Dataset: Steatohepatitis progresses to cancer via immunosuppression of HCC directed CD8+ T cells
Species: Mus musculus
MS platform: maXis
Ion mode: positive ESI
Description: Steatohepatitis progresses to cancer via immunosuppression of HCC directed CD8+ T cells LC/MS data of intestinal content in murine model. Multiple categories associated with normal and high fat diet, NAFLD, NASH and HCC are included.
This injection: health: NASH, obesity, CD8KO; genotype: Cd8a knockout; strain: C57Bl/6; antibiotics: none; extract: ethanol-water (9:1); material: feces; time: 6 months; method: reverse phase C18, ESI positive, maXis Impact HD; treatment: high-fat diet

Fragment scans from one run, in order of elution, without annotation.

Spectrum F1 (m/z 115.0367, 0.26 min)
strong (>30%): 115.037
weak (<5%): 98.057

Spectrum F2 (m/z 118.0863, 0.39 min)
strong (>30%): 118.086
weak (<5%): 84.078

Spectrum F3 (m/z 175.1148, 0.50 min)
strong (>30%): 175.119
medium (5-30%): 116.073 159.075 147.116 130.088 114.056 118.086 84.043 95.015 121.012 130.052 111.090 132.995 130.994 129.108 160.160 85.027 104.072 157.098 139.073 149.013 157.123 167.992

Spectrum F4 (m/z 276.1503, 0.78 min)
strong (>30%): 258.142 230.141 116.070 129.098 231.145 91.052 233.046 159.086 106.006
medium (5-30%): 196.135 212.128 236.006 131.070 149.029 191.022 98.094 214.107 118.080 226.996 173.128 201.114 260.148 265.045 274.175 128.110 208.005 85.033 121.083

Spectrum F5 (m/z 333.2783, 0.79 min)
strong (>30%): 166.087 120.081
medium (5-30%): 167.092 331.262 121.086 86.095 129.106 180.124 315.171 318.124 112.049 90.053 331.174 105.058 216.095 254.042 173.139 257.242
weak (<5%): 127.985 149.071 158.117 170.094 189.092 148.063 158.987 166.041 224.902 302.055

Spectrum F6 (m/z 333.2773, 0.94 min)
strong (>30%): 166.085 120.081 331.262 333.280
medium (5-30%): 331.236 167.098 180.139 95.084 86.093 121.083 148.059 314.321 158.978 124.047 240.059 188.100 189.081 202.120 316.019 164.131 176.015 185.131
weak (<5%): 271.252 93.075 116.067 179.146 203.081 208.150

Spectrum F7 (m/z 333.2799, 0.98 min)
strong (>30%): 166.088 120.081
medium (5-30%): 331.256 333.280 167.090 121.082 102.059 149.060 201.126 228.131 315.168
weak (<5%): 216.093 189.085 183.118 126.060 153.066 249.178 331.194 243.135 314.177 316.157 159.074 217.087 99.117 324.680 200.137 210.945 306.089

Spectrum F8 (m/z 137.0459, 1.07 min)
strong (>30%): 137.046
medium (5-30%): 119.029 113.015
weak (<5%): 77.005 80.048

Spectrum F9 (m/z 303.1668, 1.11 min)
strong (>30%): 285.281
medium (5-30%): 275.258 84.043 258.254 160.084 257.237 223.143 135.001 136.070 241.104 241.077 299.670 81.067 126.058 186.082 237.810 257.169 286.233 116.065 286.107 86.095 150.140 173.055 286.287 138.067 141.069 210.049 120.060

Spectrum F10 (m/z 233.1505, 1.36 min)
strong (>30%): 233.154
medium (5-30%): 207.132 189.117 169.140 189.010 207.012 115.086 133.033 211.083 217.107 82.062 141.004 190.969 85.028 86.095 146.995 175.073 192.981 211.990 149.020 151.079 156.072 215.134 142.088 144.049 201.077 228.945 132.102

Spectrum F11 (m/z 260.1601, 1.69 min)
strong (>30%): 243.137 86.096 143.119 171.114 242.151 132.102 147.114 175.119 197.128 102.055
medium (5-30%): 129.103 214.141 122.026 90.053 233.147 138.036 84.045 158.097 185.172 241.117 120.081 228.143 157.137 242.124 215.139 84.083 106.064 149.109

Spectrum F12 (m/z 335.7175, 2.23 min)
strong (>30%): 188.073 86.095 334.145 157.134 185.130 146.062 334.199 205.099 316.190 120.081 129.102 263.141
medium (5-30%): 229.156 225.102 255.146 187.112 116.073 110.068 159.092 239.101 335.719 252.111 158.136 317.196 118.066 257.108 207.094 206.101

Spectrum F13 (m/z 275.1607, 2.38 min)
strong (>30%): 275.160
medium (5-30%): 163.076 135.081 259.102 181.087 121.064 86.093 201.130 159.091 118.069 129.107 196.131 121.103 232.133 89.032 188.071 116.070 156.095 269.126 110.072 139.072 239.133 120.081 131.002 257.141 93.071 157.135 218.114

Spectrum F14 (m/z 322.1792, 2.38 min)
strong (>30%): 86.095 322.182 120.080 177.103 129.105 314.186 175.118 223.109 189.072 320.179 116.070
medium (5-30%): 166.084 104.051 244.170 205.102 186.096 263.145 304.159 223.146 151.123 161.075 294.180 130.087 143.118 132.099 159.115 189.123 274.149

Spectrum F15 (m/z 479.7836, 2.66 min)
strong (>30%): 479.784 213.160 185.166
medium (5-30%): 86.096 228.138 328.191 147.111 120.081 129.102 229.120
weak (<5%): 477.246 478.256 470.777 214.163 186.169 460.282 430.243 447.258 399.227 201.124 215.143 333.213 300.156 187.113 414.199 246.183 202.082 187.069

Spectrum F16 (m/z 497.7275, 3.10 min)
strong (>30%): 411.704 412.206 86.095 127.051 136.076 173.058
medium (5-30%): 120.082 215.141 212.101 497.733 110.072 229.154 129.101 173.134 489.215 495.236 412.698 495.267 147.114 489.269 300.199 145.062 130.068 88.037 328.234 104.053 491.245 87.099

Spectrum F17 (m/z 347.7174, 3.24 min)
strong (>30%): 86.096 223.157 251.154 132.102 120.084 110.071 285.188
medium (5-30%): 203.141 346.213 267.165 282.169 344.176 147.081 178.136 190.110 311.150 195.122 131.114 252.152 130.065 163.129 233.137 174.103 345.716 107.047 177.089 189.082 268.172

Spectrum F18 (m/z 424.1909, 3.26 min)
strong (>30%): 303.172 180.104
medium (5-30%): 124.077 120.081 304.172 424.188 181.106 86.095 422.191 271.166 197.135 116.069 175.118 330.698 243.170 130.068
weak (<5%): 386.208 110.071 121.104 134.100 130.086 201.121 129.103 416.730 185.110 406.221 159.098 404.235

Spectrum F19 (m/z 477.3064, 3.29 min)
strong (>30%): 227.177 477.307 199.182 86.095 340.262
medium (5-30%): 284.125 364.223 228.180 397.212 155.081 200.184 218.153 364.725 369.215 331.236 341.264 307.680 285.132
weak (<5%): 440.250 256.131 127.087 87.100 468.248 211.146 308.184 475.290 120.082 147.112

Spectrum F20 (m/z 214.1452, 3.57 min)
strong (>30%): 116.069 214.147
medium (5-30%): 197.117 211.054 168.142 180.149 156.060 172.977 185.112 131.087 174.981 192.097 151.113 195.136 81.072 121.100 183.087 107.086 161.121 172.131 201.101 187.069 212.095 196.013 197.165 203.085 109.105 123.089

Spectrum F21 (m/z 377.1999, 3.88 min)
strong (>30%): 277.217 295.230 363.165
medium (5-30%): 296.233 375.192 209.116 259.124 277.128 299.203 173.083 99.081 191.090 95.085 81.067 259.202 377.199 278.218 147.081 116.068 375.222 375.253 121.065 183.119 321.217 179.142 249.217 151.116 119.086

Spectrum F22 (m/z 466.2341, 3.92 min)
strong (>30%): 466.233 342.162
medium (5-30%): 205.102 341.146 343.167 297.162 86.102 207.111 166.086 233.098 193.093 345.148 464.276 120.080 277.224 298.165 275.208 285.188 84.041 139.054 145.100 319.169 464.232 147.095 123.084 194.108 295.234 161.092

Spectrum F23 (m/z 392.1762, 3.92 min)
strong (>30%): 392.174 189.113 373.272 355.259 390.279 277.213 377.250 86.096 169.086
medium (5-30%): 149.096 349.243 181.120 358.202 207.099 372.267 390.186 390.215 375.191 199.152 292.230 151.115 313.177 295.226 375.249 328.124 357.204 133.031 225.117

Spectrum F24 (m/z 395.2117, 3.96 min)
strong (>30%): 277.219 295.227 189.112
medium (5-30%): 171.105 125.098 395.209 97.099 393.218 153.094 143.106 259.209 185.130 393.274 195.108 159.115 359.186 175.140 225.183 341.197 331.175 123.081 393.179 296.234 376.219 187.150 207.102 107.083 149.131

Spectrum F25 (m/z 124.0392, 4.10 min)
strong (>30%): 124.040
weak (<5%): 113.962

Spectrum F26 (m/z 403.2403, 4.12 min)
strong (>30%): 388.284 331.216 369.245 81.069
medium (5-30%): 199.114 289.155 384.246 389.292 401.291 276.125 387.252 401.246 149.132 171.076 205.115 135.115 139.076 304.158 170.109 386.190 155.087 370.273 138.139 401.188 232.104 233.168 275.195 353.251

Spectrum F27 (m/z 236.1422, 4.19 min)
strong (>30%): 236.143 136.052 142.124
medium (5-30%): 172.088 217.127 191.151 186.140
weak (<5%): 133.035 125.093 162.072 121.100 163.085 163.115 84.079 202.136 202.766 165.016 180.087 219.151 126.042 194.080 116.970 116.986 128.060 137.135 220.148 93.069 133.104

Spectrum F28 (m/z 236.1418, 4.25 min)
strong (>30%): 236.145 142.125
medium (5-30%): 181.090 189.049 163.078 203.086 172.077 121.964 148.061 169.122 234.110 81.072 135.097 143.122 217.049 91.054 211.146 214.128 157.019 187.132 93.070 144.068 160.122 194.077 212.089 181.149 109.075 177.134

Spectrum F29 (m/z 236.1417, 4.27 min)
strong (>30%): 236.143
medium (5-30%): 142.123 180.078 189.114 136.054 166.065 84.081 95.080 163.076 181.093 135.115 161.054 169.097 171.072 172.084 191.088 193.124 226.262 124.084 219.200 234.108 137.061 83.084 121.078 113.960 147.113 123.116 138.048

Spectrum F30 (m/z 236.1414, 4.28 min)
strong (>30%): 236.141 142.124
medium (5-30%): 137.061 172.083 181.091 219.219 180.065 217.117 189.077 156.017 131.961 143.126 185.076 226.018 227.147 188.071 161.113 106.034 163.083 184.098 189.011 227.061 111.082 165.083 107.045 198.142 123.069 203.093

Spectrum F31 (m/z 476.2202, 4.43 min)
strong (>30%): 214.090 117.036 361.162 116.073 186.096 476.225 474.325
medium (5-30%): 474.240 474.290 362.163 213.119 451.167 279.138 149.095 457.270 182.083 120.078 137.096 473.254 215.096 278.223 287.122 196.081 427.184 136.074 148.054 163.114 198.152

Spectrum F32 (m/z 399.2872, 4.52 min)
strong (>30%): 399.286
medium (5-30%): 240.194 397.183 277.213 243.185 397.238 275.203 226.179 321.231 351.184 177.129 292.225 366.226 276.187
weak (<5%): 117.072 272.120 336.217 396.857 115.075 284.823 319.189 99.078 363.223 207.120 231.135 291.181 370.170 381.198

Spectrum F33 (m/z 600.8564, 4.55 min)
strong (>30%): 600.856 244.097 187.071 86.096 599.342 278.153
medium (5-30%): 391.239 547.329 357.182 159.077 311.174 284.197 329.183 597.321 541.297 428.214 270.184 171.116 598.366 180.104 185.131 597.355 598.288 129.101 429.252 143.121 542.309 242.160

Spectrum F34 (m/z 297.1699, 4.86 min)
strong (>30%): 297.170
medium (5-30%): 133.100 295.195 99.079 179.139 109.102 189.110 195.117 278.226 131.086 97.100 277.207 123.108 278.175 123.079 96.090 250.139 181.078 278.148 125.093 199.150 255.148 259.204 84.081 157.102 176.120 234.191 279.188

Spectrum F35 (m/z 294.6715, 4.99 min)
strong (>30%): 223.108 277.222 279.222 234.102 95.087 244.120 278.219 109.102 135.080 293.168 154.989 232.110 214.100 275.199 147.117 273.142 226.107 241.120 257.186 223.904 258.127 209.129 149.134 263.710 145.099 259.087 177.123
medium (5-30%): 113.963

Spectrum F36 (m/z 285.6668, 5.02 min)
strong (>30%): 224.125 272.157 242.138 233.133 215.121 206.115 251.142 260.152
medium (5-30%): 263.154 161.137 283.164 131.088 81.068 183.085 254.149 144.094 171.078 119.088 245.139 261.150 149.136 225.143 163.076 235.129 216.121 263.103 153.127 257.247

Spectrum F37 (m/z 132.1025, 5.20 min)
strong (>30%): 132.103 86.095

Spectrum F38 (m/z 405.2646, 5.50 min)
strong (>30%): 387.252 353.246 371.258 373.276 389.276 355.270 119.086 145.100 369.234 359.257 209.121 339.181 133.101 159.118 163.110 191.108 403.247 354.246 173.130 335.240 135.120 213.168 237.151 215.144 101.059 193.126 209.158 368.182

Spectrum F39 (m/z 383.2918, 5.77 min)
strong (>30%): 369.244 383.293 311.205 322.279 171.119
medium (5-30%): 183.119 301.221 183.153 209.132 268.182 233.151 99.083 323.278 240.202 109.101 140.146 211.153 173.095 250.154 123.082 149.131 151.109 159.070 229.158 253.162 223.149 245.145 351.220

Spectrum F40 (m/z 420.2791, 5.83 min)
strong (>30%): 295.225 420.283 305.246 401.303 341.265 418.262 404.230 385.222 83.087 405.227 418.307 145.102 387.174 95.084 163.111 323.255 165.088 219.136 368.248 81.069 230.148 402.272 251.130 360.169 400.221 107.085 133.103 137.108

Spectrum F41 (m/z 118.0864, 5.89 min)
strong (>30%): 118.087
medium (5-30%): 101.061

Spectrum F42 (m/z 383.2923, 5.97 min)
strong (>30%): 383.290
medium (5-30%): 140.145 381.261 81.069 199.140 322.271 149.098 126.126 183.150 169.139 365.240 329.211 191.176 381.204 125.095 141.147 159.116 137.096 170.146 299.195 333.209 173.135 226.191 302.222 109.099 295.150 261.220 270.208

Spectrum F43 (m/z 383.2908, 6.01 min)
strong (>30%): 383.292
medium (5-30%): 183.151 140.143 381.260 126.128 169.099 153.132 179.047 137.095 188.151 144.092 195.786 169.129 305.254 292.165 355.728 211.135 233.186 277.217 117.068 171.121 270.215 346.246 121.066 153.037 280.744 349.716 259.119

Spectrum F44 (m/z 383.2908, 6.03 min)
strong (>30%): 383.288
medium (5-30%): 381.226 169.134 303.243 329.216 227.143 187.149 277.220 381.196 126.129 322.277 147.119 347.227 141.071 381.273 140.142 149.135 339.264 79.055 165.128 113.096 189.163 126.110 247.205 380.675 153.131 166.133 191.141

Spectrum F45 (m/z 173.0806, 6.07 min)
strong (>30%): 173.079
medium (5-30%): 137.056 150.012 113.070
weak (<5%): 90.946

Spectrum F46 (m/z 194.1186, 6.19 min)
strong (>30%): 194.120
medium (5-30%): 135.041 147.115 144.046 117.090 133.092
weak (<5%): 125.156 89.060 157.101

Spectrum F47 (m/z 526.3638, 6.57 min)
strong (>30%): 142.027
medium (5-30%): 523.312 524.311 281.154 385.353 487.339 125.063 505.370 161.137 213.130
weak (<5%): 227.180 167.084 107.083 283.240 187.148 215.182 305.179 339.283 372.260 95.086 136.120 161.095 265.158 277.225 145.105 249.187 474.288 511.320

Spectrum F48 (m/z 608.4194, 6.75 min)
strong (>30%): 357.279 608.421 449.258 431.246 413.237
medium (5-30%): 358.283 395.227 467.268 450.261 447.245 599.423 465.250 432.247 135.117 149.137 119.086 468.267 247.174 606.334 133.100 414.243 195.136 411.269 249.187 448.245
weak (<5%): 243.214 396.235 451.260

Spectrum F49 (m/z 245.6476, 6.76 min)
strong (>30%): 234.139 225.134 243.144 233.135 217.073 237.145
medium (5-30%): 141.093 81.065 203.117 216.130 191.105 156.067 163.047 229.142 184.095 221.105 149.135 173.133 93.071 187.076 200.135 95.086 167.086 209.128 86.095 185.047 204.110 213.088

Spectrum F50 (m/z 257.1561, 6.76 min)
strong (>30%): 225.135 234.138 246.150 216.128
medium (5-30%): 217.078 226.138 243.141 170.078 177.089 91.053 204.108 197.108 190.094 224.122 93.069 233.133 231.092 135.121 137.139 231.049 107.093 193.055 197.064 255.143 208.074 181.055 243.086 124.119

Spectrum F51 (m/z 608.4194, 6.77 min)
strong (>30%): 357.280 608.422 449.257 431.250 413.238
medium (5-30%): 358.285 467.271 450.266 395.229 432.249 429.229 447.240 175.146 414.242 599.418 275.201 605.343 431.213 163.147 468.263 248.169 396.230 606.352 247.170 339.269 465.257 121.100 421.271
